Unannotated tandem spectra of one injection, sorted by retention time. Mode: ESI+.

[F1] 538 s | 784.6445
+++, above 20% of base peak: 184.0728 631.4946 775.6552. ++, 5-20%: 463.3779. +, below 5%: 185.0770 293.2093 465.3923 487.3782 489.3978 597.4880 601.5174 623.5069 725.4995 767.6126.

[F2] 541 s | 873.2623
+++, above 20% of base peak: 793.6135 832.2453 873.2697. ++, 5-20%: 184.0730 299.0624 355.0708. +, below 5%: 59.0624 415.0378 429.0886 503.1119 575.5015 599.5074 832.5699.

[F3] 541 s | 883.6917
+++, above 20% of base peak: 793.6172 872.7156 873.2708 883.7014. ++, 5-20%: 729.5671 832.2434. +, below 5%: 59.0624 184.0736 197.0807 235.0948 237.1112 575.5020 599.5054 761.5860 851.6605 855.7468 873.4695 873.7161.

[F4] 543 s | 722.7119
+++, above 20% of base peak: 722.7143. ++, 5-20%: 59.0630 407.3165 409.3326 423.3478 425.3635 435.3468 449.3638 575.5039 589.5198 603.5358 617.5533 646.6513 678.6814 686.6431 696.6175 696.6865. +, below 5%: 591.5356.

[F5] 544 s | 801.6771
+++, above 20% of base peak: 184.0732 760.5873 801.6827. ++, 5-20%: 573.4905. +, below 5%: 59.0630 463.3806 489.3934 599.5081 601.5222.

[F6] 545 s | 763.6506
+++, above 20% of base peak: 601.5195 623.5051. ++, 5-20%: 184.0729 337.2745. +, below 5%: 59.0620 185.0786 623.6487.

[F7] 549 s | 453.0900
+++, above 20% of base peak: 217.0182 259.0654. ++, 5-20%: 411.0487 411.3483 453.0947.

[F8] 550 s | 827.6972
+++, above 20% of base peak: 810.6078 827.6911. ++, 5-20%: 184.0735 465.3976 579.5380 616.1810 684.6168. +, below 5%: 59.0629 383.3178 411.3484 725.6427 810.2128.

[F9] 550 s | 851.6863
+++, above 20% of base peak: 810.5994 827.6931. ++, 5-20%: 465.3994 579.5376 616.1793 684.6153 810.2086 827.6026. +, below 5%: 184.0710 383.3158 411.3461 551.5131 578.5270 623.5112 725.6452 792.6122 810.7300 827.4554.

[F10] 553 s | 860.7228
+++, above 20% of base peak: 439.3785 463.3809 575.5057 736.6432 751.6539 860.7302. ++, 5-20%: 184.0726 437.3611 547.4692 549.4919 587.4697 601.5219 603.5362 843.7102. +, below 5%: 491.4067 563.4692 631.5643 825.6985.

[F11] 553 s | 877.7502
+++, above 20% of base peak: 860.7307 877.7526. ++, 5-20%: 439.3798 463.3797 575.5050 587.4648 601.5150 603.5324 736.6467 751.6584 860.6049. +, below 5%: 59.0641 437.3626 563.4696 577.5186 578.5239 604.5380 843.7099.

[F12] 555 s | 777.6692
+++, above 20% of base peak: 463.3790 465.3955 491.4103 573.4878 601.5199 762.6619 777.6717. ++, 5-20%: 59.0632 745.6377. +, below 5%: 184.0734 263.2369 489.3981 517.4284 575.5078.

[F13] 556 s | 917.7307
+++, above 20% of base peak: 862.7435 917.7249. ++, 5-20%: 589.4861 882.7650. +, below 5%: 549.4874 551.5076 563.4686 575.5061 591.5019 599.5034 600.5074 601.5217 602.5230 603.5340 604.5399 617.5120 845.7245 900.7830.

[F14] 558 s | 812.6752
+++, above 20% of base peak: 812.6711. ++, 5-20%: 491.4092 767.6183 795.6360 803.6824. +, below 5%: 184.0731 197.0806 465.3935 493.4252 515.4100 539.4097 545.4572 547.4740 573.4893 599.5042 601.5211 623.5051 625.5196.

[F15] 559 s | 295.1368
+++, above 20% of base peak: 116.9686 195.0357 237.0827. +, below 5%: 134.9782.

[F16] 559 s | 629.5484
+++, above 20% of base peak: 195.0362 237.0833 629.5478. +, below 5%: 295.1364.

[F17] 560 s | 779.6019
+++, above 20% of base peak: 195.0357 237.0840 629.5491 779.6003. ++, 5-20%: 744.6271. +, below 5%: 222.0470 355.1936 474.3332 629.4820 744.6575 747.5674 762.6367.

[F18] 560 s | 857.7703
+++, above 20% of base peak: 843.6486 857.7609. ++, 5-20%: 601.5180 629.5500 779.6045. +, below 5%: 184.0733 237.0842 575.5030 779.6711 839.7496.

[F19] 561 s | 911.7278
+++, above 20% of base peak: 893.7232 905.7803 906.2626 911.7307. ++, 5-20%: 355.0714 429.0899 576.5031 888.7706. +, below 5%: 299.0599 359.0301 503.1035 575.5035 577.5148 602.5216 615.5078 793.6175 858.7686 888.6606.

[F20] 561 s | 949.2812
+++, above 20% of base peak: 929.7952 949.2877. ++, 5-20%: 946.7889 947.2914. +, below 5%: 946.8511.

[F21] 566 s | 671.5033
+++, above 20% of base peak: 197.0807 659.5039 671.5051. ++, 5-20%: 603.4409. +, below 5%: 149.1317 161.1321 163.1482 229.1939 237.1117 263.1285 475.4297 603.5347 627.4801 639.4777 641.4890 653.4931.

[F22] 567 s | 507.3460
+++, above 20% of base peak: 197.0799 387.2525 495.3472 507.3460. ++, 5-20%: 169.0839 177.1630 181.0850 189.1620 195.1012 237.1125 355.2324 373.2356 495.4390. +, below 5%: 154.0614 223.0970 231.0999 259.0675 489.3313.

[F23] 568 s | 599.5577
+++, above 20% of base peak: 577.4228 577.5198 599.5536. ++, 5-20%: 197.0798 545.5096. +, below 5%: 177.1631 203.1778 507.3421 559.4108.

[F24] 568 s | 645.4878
+++, above 20% of base peak: 197.0805 577.5168 599.5048 645.4889. ++, 5-20%: 577.4276 599.5549. +, below 5%: 149.1311 163.1481 175.1449 177.1650 203.1799 237.1115 285.2557 313.2868 545.5145 549.3962 613.4606 627.4731.

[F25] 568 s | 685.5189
+++, above 20% of base peak: 197.0796 645.4891 685.5193. ++, 5-20%: 577.4256 577.5168 599.5048 599.5493. +, below 5%: 237.1129 327.2918 627.4746.

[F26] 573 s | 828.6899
+++, above 20% of base peak: 211.0959 491.4106 493.4264 519.4424 531.4415 573.4884 601.5211 790.6938 811.6829. ++, 5-20%: 533.4584 545.4583 547.4719 557.4559 559.4750 571.4735 597.4875 599.5052 773.6655.

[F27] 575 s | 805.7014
+++, above 20% of base peak: 769.6338 805.7043. ++, 5-20%: 59.0628. +, below 5%: 628.5377.

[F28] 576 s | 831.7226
+++, above 20% of base peak: 831.7203. ++, 5-20%: 59.0633 769.6339 805.7023. +, below 5%: 604.5378 622.4911 746.4797 805.5539 814.6697 829.0912.

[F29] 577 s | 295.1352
+++, above 20% of base peak: 116.9680 195.0359 237.0831. +, below 5%: 134.9793.

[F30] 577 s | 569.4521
+++, above 20% of base peak: 195.0356 237.0823 569.4548.

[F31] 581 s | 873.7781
+++, above 20% of base peak: 545.4560 617.5136 857.7354. ++, 5-20%: 277.2161 547.4728 571.4725 573.4853 577.5171 579.5331 589.4824 591.5000 597.4891 599.5082 825.6999 842.7258 857.6633. +, below 5%: 575.5040 576.5074.

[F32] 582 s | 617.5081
+++, above 20% of base peak: 545.4561 547.4710 617.5129. +, below 5%: 147.1209 211.2038 251.2314 277.2172 305.1427 427.0146 445.0210 545.5181 547.5439 558.1571.

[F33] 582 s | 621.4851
+++, above 20% of base peak: 545.4566 547.4705 617.5132 621.4891. ++, 5-20%: 617.1777. +, below 5%: 337.2730 445.0206 499.1523.

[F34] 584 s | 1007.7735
+++, above 20% of base peak: 983.7927. ++, 5-20%: 898.6993 971.7478 983.6718. +, below 5%: 925.7234.

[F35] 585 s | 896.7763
+++, above 20% of base peak: 597.4851 598.4907 599.4965 600.5060 601.5113 879.7354 883.7472. ++, 5-20%: 571.4714 573.4878 861.7231 883.6668. +, below 5%: 261.2207 263.2354 549.4805 602.5190 851.7148 878.7318 893.9255.

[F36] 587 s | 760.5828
+++, above 20% of base peak: 184.0724 597.4868 760.5832. ++, 5-20%: 495.4397. +, below 5%: 467.4109.

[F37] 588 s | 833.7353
+++, above 20% of base peak: 830.7256 833.7339. ++, 5-20%: 59.0633 533.4560 559.4746 571.4708 573.4867. +, below 5%: 531.4384 535.4691 545.4564 547.4727 557.4543 561.4903 575.5009 585.4847 599.5027 601.5178 813.6962.

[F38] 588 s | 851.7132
+++, above 20% of base peak: 833.7352 851.7126. ++, 5-20%: 830.7253. +, below 5%: 533.4559 535.4656 547.4719 559.4699 571.4728 573.4873 595.4690 597.4894 599.5002 813.7021 833.5844 833.6603.

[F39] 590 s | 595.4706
+++, above 20% of base peak: 519.4404 595.4730. ++, 5-20%: 569.4639. +, below 5%: 517.7969.

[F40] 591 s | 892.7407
+++, above 20% of base peak: 877.7291 892.7487. ++, 5-20%: 547.4723 577.5186 619.5295 873.6989 875.7678. +, below 5%: 571.4722 575.5016 579.5347 591.5009 593.5138 595.4725 597.4903 601.5192 623.5016 857.7587 875.7100.

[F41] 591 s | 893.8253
+++, above 20% of base peak: 547.4725 548.4771 571.4740 575.5031 577.5197 578.5237 579.5361 580.5378 591.5005 592.5010 593.5164 601.5219 619.5303 620.5339 623.5016 858.7693 876.7704 877.7307.

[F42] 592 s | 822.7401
+++, above 20% of base peak: 184.0726 762.5978 822.7373. ++, 5-20%: 522.4557 523.4636 524.4664 548.4642 549.4803 550.4837 551.4845 576.4987 577.5044. +, below 5%: 185.0780 525.4687 547.4688 575.4939 578.5153 762.5361.

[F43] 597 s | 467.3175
+++, above 20% of base peak: 197.0792 467.3156. ++, 5-20%: 149.1318 155.1451 161.0967 161.1289 215.1776 217.2013 233.1186 263.1368 301.1864. +, below 5%: 59.0639 109.0986 147.1229 154.0633 173.1292 213.1680 237.1073.

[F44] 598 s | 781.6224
+++, above 20% of base peak: 599.5013 623.5029 713.5610 781.6263. ++, 5-20%: 197.0790 337.2733 552.5050. +, below 5%: 184.0696 507.4411 508.4408 523.4628 524.4684 536.4703 538.4984 543.4814 564.5106 621.5433 713.5118.

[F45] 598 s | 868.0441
+++, above 20% of base peak: 533.4543 535.4720 559.4723 561.4886 573.4880 575.5032 832.7399. ++, 5-20%: 547.4738 587.5029 601.5222 815.7183. +, below 5%: 263.2373 549.4849 563.5077 797.7313.

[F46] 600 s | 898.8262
+++, above 20% of base peak: 598.4916 599.5001 600.5046 601.5086 602.5227 603.5241 881.7492. ++, 5-20%: 263.2369 597.4871 863.7416 880.7479. +, below 5%: 245.2263 261.2216 264.2404 337.2740 338.2785 339.2853 895.9322.

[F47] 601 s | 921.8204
+++, above 20% of base peak: 575.5032 576.5063 624.5079 648.5078 904.7495. ++, 5-20%: 311.2385 599.5049 600.5068 601.5196 602.5238 621.4874 622.4927 623.5038 647.5045 650.5240 901.7305 917.7047 918.8588.

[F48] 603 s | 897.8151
+++, above 20% of base peak: 575.5035 576.5069 597.4878 598.4910 599.5017 600.5048 601.5200 602.5212 880.7458. ++, 5-20%: 549.4883 550.4915 604.5377 623.5034 624.5071 625.5192 626.5229 862.7367 894.9357.

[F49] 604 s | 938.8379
+++, above 20% of base peak: 59.0638 576.5048 598.4913 599.5043 600.5073 602.5227 880.7495. ++, 5-20%: 550.4915 575.5037 597.4857 601.5164 624.5096 626.5229 897.7798. +, below 5%: 549.4854 623.5048 625.5190 862.7430.

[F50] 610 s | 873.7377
+++, above 20% of base peak: 573.4873 574.4906 575.5009 576.5045 578.5211 599.5013 600.5052 601.5203 602.5200 856.7457. ++, 5-20%: 263.2373 264.2409 313.2747 577.5188 838.7371 855.7444 871.0122. +, below 5%: 337.2753.

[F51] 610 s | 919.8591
+++, above 20% of base peak: 599.5026 601.5203 910.7883. ++, 5-20%: 561.4871 563.5008 575.5079 589.5217 611.5070 613.5209 651.5371 893.7637. +, below 5%: 603.5458 623.5086 625.5250 637.5139 881.7588.

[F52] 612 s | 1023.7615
+++, above 20% of base peak: 195.0354 601.5188 651.5338 904.7433 948.7998 989.7228 989.8226. ++, 5-20%: 599.5062 627.5363 649.5226 931.7696. +, below 5%: 623.4968 653.5556 677.5552 931.8229 989.9011.

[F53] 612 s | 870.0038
+++, above 20% of base peak: 561.4886 563.5038 575.5032 587.5070 589.5191 601.5202 860.7687. ++, 5-20%: 573.4888 843.7483. +, below 5%: 263.2368 603.5421.

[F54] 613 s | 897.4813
+++, above 20% of base peak: 551.5043 552.5073 623.5044 624.5075 880.7496. ++, 5-20%: 293.2265 311.2381 313.2737 561.4896 563.5062 575.5027 601.5229 860.7677 879.7445. +, below 5%: 239.2374 312.2414 576.5081 894.9337.

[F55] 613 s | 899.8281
+++, above 20% of base peak: 599.5013 600.5050 601.5165 602.5200 603.5398 604.5349 882.7612. ++, 5-20%: 263.2375 337.2747 339.2904 575.5038 576.5070 598.4915 626.5231 864.7538 881.7600 896.9448. +, below 5%: 265.2532.

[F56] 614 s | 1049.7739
+++, above 20% of base peak: 979.7652. ++, 5-20%: 195.0359 953.7609 1049.7729. +, below 5%: 599.5038 601.5191.

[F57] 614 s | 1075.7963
+++, above 20% of base peak: 195.0359 979.7654 1075.7892. ++, 5-20%: 1049.7745. +, below 5%: 601.5189 953.7568.

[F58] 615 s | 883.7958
+++, above 20% of base peak: 881.7605. ++, 5-20%: 599.5030. +, below 5%: 601.5183 603.5348 625.5193 863.7521.

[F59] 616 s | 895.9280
+++, above 20% of base peak: 587.5051 589.5200 599.5062 601.5214. ++, 5-20%: 869.7609 886.7924. +, below 5%: 263.2370 337.2756 573.4913 575.5045 591.5355 603.5361 613.5207 615.5316.

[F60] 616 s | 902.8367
+++, above 20% of base peak: 587.5015 589.5182 599.5007 601.5137 602.5151 603.5247 604.5299 605.5365 885.7745 895.7557. ++, 5-20%: 59.0632 580.5294 600.5052 606.5470 627.5258 628.5336 629.5341 869.7585.

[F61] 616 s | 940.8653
+++, above 20% of base peak: 577.5209 623.5058 649.5218. ++, 5-20%: 59.0632 905.7627 922.7849. +, below 5%: 265.2533 293.2275 311.2386 313.2741 339.2909 575.5067 601.5187 621.4951 625.5255 651.5378.

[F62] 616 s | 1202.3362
+++, above 20% of base peak: 577.5207 940.8196 1202.3383. ++, 5-20%: 429.0884 623.5066 649.5179. +, below 5%: 355.0692 503.1099 922.7857.

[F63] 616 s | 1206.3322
+++, above 20% of base peak: 940.8182 1202.3339 1206.3333. ++, 5-20%: 299.0619 355.0703 429.0884 503.1108 577.5159. +, below 5%: 221.0849 239.0932 281.0495 295.1067 359.0284 623.5010 649.5319 922.8069 1185.3081 1202.4294.

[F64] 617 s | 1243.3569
+++, above 20% of base peak: 940.8195 1202.3346 1206.3416. ++, 5-20%: 355.0710 429.0914 431.0857 503.1065 577.5200 623.4958 649.5157 1243.3640. +, below 5%: 239.0963 299.0593 357.0706 359.0268 905.7789 922.7789 1206.0795.

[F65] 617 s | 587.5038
+++, above 20% of base peak: 523.4702 587.5022. ++, 5-20%: 563.5011. +, below 5%: 393.0340.

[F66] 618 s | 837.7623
+++, above 20% of base peak: 523.4712 587.5034 589.5176 837.7532. ++, 5-20%: 563.5046. +, below 5%: 59.0639 395.0720 575.5098 581.5141 835.1077.

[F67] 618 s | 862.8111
+++, above 20% of base peak: 549.4870 551.5031 575.5032 577.5185. ++, 5-20%: 603.5342. +, below 5%: 239.2366 263.2365 265.2526 313.2734 547.4700 563.4988 564.5070 565.5101 589.5147.

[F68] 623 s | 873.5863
+++, above 20% of base peak: 857.7606. ++, 5-20%: 551.5035 575.5016 576.5079 600.5032 601.5201 839.7488. +, below 5%: 313.2743 527.4832 545.4909 552.5070 577.5188 578.5204 599.5105 851.7820 856.7551 871.7270 871.7580.

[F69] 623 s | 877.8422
+++, above 20% of base peak: 576.5072 577.5109 578.5171 579.5255 580.5285 602.5220 603.5262 604.5293 860.7708. ++, 5-20%: 575.5010 601.5192 605.5417 606.5455 842.7573 857.7627 873.7748 875.0191. +, below 5%: 574.4914.

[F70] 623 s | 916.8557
+++, above 20% of base peak: 601.5188 603.5340. ++, 5-20%: 59.0631 265.2527 599.5040. +, below 5%: 247.2417 263.2372 337.2744 339.2903 575.5042 627.5308 883.7754.

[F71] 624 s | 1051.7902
+++, above 20% of base peak: 195.0352 941.8281 1051.7893. ++, 5-20%: 1025.7778. +, below 5%: 916.8146.

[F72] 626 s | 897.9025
+++, above 20% of base peak: 589.5214 591.5352 601.5195 603.5350 888.8062. ++, 5-20%: 575.5060 615.5346 617.5491 871.7810. +, below 5%: 265.2541 573.4913 599.5037 600.5079 880.7487.

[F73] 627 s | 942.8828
+++, above 20% of base peak: 59.0633 599.5048 601.5205 603.5374 627.5367 629.5527 909.7928. ++, 5-20%: 577.5231 580.5388 581.5413 625.5177 631.5660 653.5486 926.8204 939.8511. +, below 5%: 891.7852.

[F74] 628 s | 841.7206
+++, above 20% of base peak: 551.5030 838.7752 841.7269. ++, 5-20%: 538.4908 539.4938 564.5052 565.5121 578.5234 579.5243. +, below 5%: 523.4720 537.4888 552.5068 553.5118 563.4966 577.5175 824.7596 838.6292 838.6705.

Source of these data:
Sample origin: Rattus norvegicus
Preparation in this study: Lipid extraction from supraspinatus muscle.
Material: supraspinatus muscle
Time: 30 days after surgery
Setting: right shoulder
Health: rotator cuff tear
Data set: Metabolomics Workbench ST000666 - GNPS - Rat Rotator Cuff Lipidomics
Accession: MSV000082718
